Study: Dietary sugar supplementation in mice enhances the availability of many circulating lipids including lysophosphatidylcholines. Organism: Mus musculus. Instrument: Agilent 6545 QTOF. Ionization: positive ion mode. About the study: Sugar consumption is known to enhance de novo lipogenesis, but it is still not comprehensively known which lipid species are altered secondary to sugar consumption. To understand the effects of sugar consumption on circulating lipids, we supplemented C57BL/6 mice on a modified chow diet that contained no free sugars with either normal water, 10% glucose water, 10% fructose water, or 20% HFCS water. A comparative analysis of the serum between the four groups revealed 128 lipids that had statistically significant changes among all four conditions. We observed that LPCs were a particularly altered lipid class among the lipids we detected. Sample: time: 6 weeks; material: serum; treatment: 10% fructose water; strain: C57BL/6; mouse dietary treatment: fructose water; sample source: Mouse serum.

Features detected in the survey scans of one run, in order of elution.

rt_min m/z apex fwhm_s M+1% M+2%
3.84 529.4 1.8e3 8 - -
3.84 764.3 6.1e2 10 - -
3.86 502.3 6.4e2 12 - -
3.86 676.2 4.7e2 7 - -
3.86 749.3 2.2e3 8 48 -
3.86 614.2 1.6e3 10 37 -
3.86 571.4 3.5e2 4 - -
3.87 763.3 1.4e3 12 - -
3.87 175.1 7.1e2 7 - -
3.87 532.4 5.7e2 7 - -
3.88 554.3 5.0e2 7 - -
3.88 619.2 3.9e2 10 - -
3.89 1159.5 1.4e3 5 75 29
3.89 742.4 7.3e2 10 - -
3.89 265.3 5.4e2 7 - -
3.89 486.4 3.5e2 5 - -
3.90 617.4 1.0e3 7 47 -
3.90 424.3 9.1e2 11 32 -
3.90 562.4 8.0e2 15 42 -
3.90 526.3 7.3e2 5 - -
3.90 467.4 7.1e2 10 - -
3.90 619.4 4.4e2 6 - -
3.91 485.4 2.0e3 9 - -
3.91 258.2 3.9e2 6 - -
3.92 742.3 1.5e3 7 25 -
3.92 567.3 1.1e3 7 - -
3.92 743.3 5.5e2 8 - -
3.92 548.4 4.9e2 7 - -
3.95 655.3 1.3e3 11 41 -
3.95 258.2 3.9e2 7 - -
3.95 488.4 5.8e2 8 - -
3.95 590.4 4.4e2 9 - -
3.96 283.2 4.9e2 7 - -
3.98 756.4 4.2e2 8 - -
4.00 258.3 6.3e2 9 - -
4.01 423.3 1.2e3 9 - -
4.01 482.3 8.7e2 8 - -
4.02 459.5 4.2e2 6 - -
4.02 440.9 3.6e2 2 - -
4.04 718.3 1.6e3 7 38 -
4.04 444.3 4.1e2 7 - -
4.05 502.3 9.1e2 13 31 -
4.05 242.9 3.7e2 6 - -
4.06 401.3 5.0e2 10 - -
4.06 239.1 4.5e2 8 - -
4.07 379.3 1.9e3 8 28 -
4.07 524.4 9.5e2 6 - -
4.07 466.4 4.2e2 5 - -
4.09 372.2 5.8e2 12 - -
4.14 357.3 4.4e2 6 - -
4.14 474.1 3.7e2 5 - -
4.15 503.3 8.3e2 9 - -
4.15 422.4 5.7e2 7 - -
4.16 534.3 1.6e3 8 31 -
4.16 848.5 4.4e2 12 - -
4.16 502.9 3.9e2 9 - -
4.17 447.2 1.5e3 7 - -
4.17 942.6 5.1e2 11 - -
4.18 353.3 5.8e2 8 - -
4.19 548.3 1.2e3 8 - -
4.19 464.2 4.7e2 9 - -
4.19 151.1 4.4e2 7 - -
4.20 572.4 4.5e2 10 - -
4.20 588.8 4.2e2 12 - -
4.20 448.2 3.8e2 5 - -
4.21 291.3 2.3e3 8 22 -
4.21 1276.7 4.1e2 36 - -
4.22 308.3 5.9e2 5 - -
4.22 391.0 4.0e2 11 - -
4.22 480.8 3.7e2 8 - -
4.22 1474.7 3.5e2 23 - -
4.23 480.3 7.6e2 11 - -
4.23 1078.8 4.5e2 39 - -
4.23 501.4 3.9e2 18 - -
4.23 1496.6 3.7e2 4 - -
4.24 705.4 4.4e2 9 - -
4.25 478.3 1.4e3 8 33 -
4.25 898.6 6.5e2 9 - -
4.26 298.3 4.1e2 8 - -
4.28 247.2 6.5e2 7 - -
4.29 330.3 7.0e2 8 - -
4.29 683.4 5.9e2 13 - -
4.29 458.3 5.7e2 12 - -
4.29 899.6 3.8e2 9 - -
4.29 716.4 3.6e2 12 - -
4.30 548.4 5.3e2 7 - -
4.31 683.9 4.2e2 10 - -
4.33 436.3 4.3e2 4 - -
4.37 854.6 1.1e3 10 - -
4.37 661.4 8.7e2 11 - -
4.37 284.3 8.0e2 8 - -
4.37 412.9 4.6e2 12 - -
4.37 704.9 4.1e2 19 - -
4.38 748.8 1.2e3 41 - -
4.39 661.9 5.3e2 10 - -
4.39 810.6 1.7e3 8 39 -
4.39 508.3 1.5e3 10 33 -
4.39 529.4 1.2e3 5 - -
4.39 543.4 5.9e2 3 - -
4.39 855.6 5.7e2 10 - -
4.39 732.5 4.3e2 11 - -
4.39 662.4 3.8e2 4 - -
4.40 639.9 6.4e2 12 - -
4.40 1320.7 4.4e2 46 - -
4.43 456.2 7.1e2 8 - -
4.44 516.4 4.3e2 13 - -
4.44 529.4 1.7e3 9 37 -
4.44 639.4 1.0e3 10 39 -
4.45 327.1 9.1e2 7 - -
4.45 617.9 9.1e2 11 - -
4.45 370.1 6.9e2 8 - -
4.45 302.3 4.5e2 10 - -
4.46 515.4 1.4e3 14 - -
4.46 617.4 1.0e3 12 47 -
4.47 484.4 3.5e2 14 - -
4.48 326.4 1.5e3 11 26 -
4.51 766.5 1.9e3 11 46 -
4.51 372.3 1.7e3 9 35 -
4.52 354.3 8.5e2 9 - -
4.52 688.5 8.3e2 12 39 -
4.52 501.4 3.5e2 3 - -
4.53 459.5 8.3e2 7 - -
4.53 595.4 1.3e3 12 - -
4.53 394.3 8.7e2 8 37 -
4.54 595.9 1.0e3 12 - -
4.54 286.3 5.4e2 12 - -
4.55 644.5 1.4e3 15 47 -
4.55 265.3 4.4e2 5 - -
4.56 723.5 1.2e3 9 24 -
4.57 596.4 5.1e2 12 - -
4.57 308.3 4.2e2 6 - -
4.58 287.2 5.2e2 8 - -
4.60 573.4 1.5e3 11 - -
4.60 549.4 4.5e2 7 - -
4.61 370.1 6.1e2 9 - -
4.63 533.3 1.5e3 10 - -
4.63 573.9 1.1e3 11 - -
4.63 250.1 7.6e2 8 - -
4.63 456.2 5.9e2 7 - -
4.63 1128.7 4.9e2 14 86 -
4.63 228.2 3.8e2 5 - -
4.64 369.1 2.1e3 9 - -
4.64 293.1 4.7e2 11 - -
4.65 600.5 2.0e3 17 41 -
4.65 563.3 7.1e2 9 - -
4.66 543.4 4.0e2 6 - -
4.67 370.2 9.1e2 9 - -
4.67 484.4 3.5e2 6 - -
4.68 655.3 1.4e3 10 - -
4.68 551.8 8.7e2 11 - -
4.68 383.1 6.7e2 9 - -
4.68 672.4 5.4e2 16 - -
4.69 562.3 1.5e3 9 - -
4.69 534.3 6.3e2 9 - -
4.69 529.4 5.0e2 8 - -
4.70 656.3 5.5e2 11 - -
4.71 412.9 3.8e2 11 - -
4.72 1084.7 8.5e2 10 69 -
4.73 551.3 1.2e3 12 24 -
4.73 283.3 7.6e2 20 - -
4.73 716.4 4.0e2 25 - -
4.73 782.0 3.5e2 5 - -
4.75 1040.6 1.2e3 12 81 29
4.76 279.3 6.4e2 6 - -
4.76 313.3 5.0e2 7 - -
4.76 400.3 3.9e2 8 - -
4.77 748.8 1.2e3 22 - -
4.78 591.4 1.3e3 10 - -
4.78 638.8 3.4e2 11 - -
4.78 557.4 9.8e2 12 - -
4.78 814.8 3.9e2 8 - -
4.79 454.3 9.6e2 7 - -
4.79 529.8 7.8e2 9 - -
4.81 513.4 8.3e2 16 - -
4.81 501.4 3.7e2 5 - -
4.81 214.9 3.6e2 6 - -
4.82 279.3 6.3e2 4 - -
4.83 399.4 5.4e2 9 - -
4.83 425.2 4.3e2 9 - -
4.83 588.8 4.0e2 16 - -
4.83 507.3 8.4e2 7 - -
4.84 507.8 5.0e2 7 - -
4.84 892.5 3.6e2 28 - -
4.85 596.4 3.8e2 9 - -
4.86 996.6 1.7e3 11 63 21
4.87 390.9 4.1e2 4 - -
4.89 572.4 3.8e2 7 - -
4.90 499.3 1.4e3 3 - -
4.91 953.6 1.3e3 10 - -
4.92 478.3 4.8e2 7 - -
4.93 694.3 1.2e3 7 - -
4.94 952.6 2.1e3 11 - -
4.94 954.6 4.4e2 11 - -
4.95 524.4 1.3e3 9 - -
4.95 469.4 9.0e2 16 - -
4.98 503.4 6.8e2 9 - -
5.01 502.4 2.2e3 9 - -
5.01 908.6 2.2e3 11 59 21
5.02 214.9 3.7e2 11 - -
5.04 281.2 5.3e2 10 - -
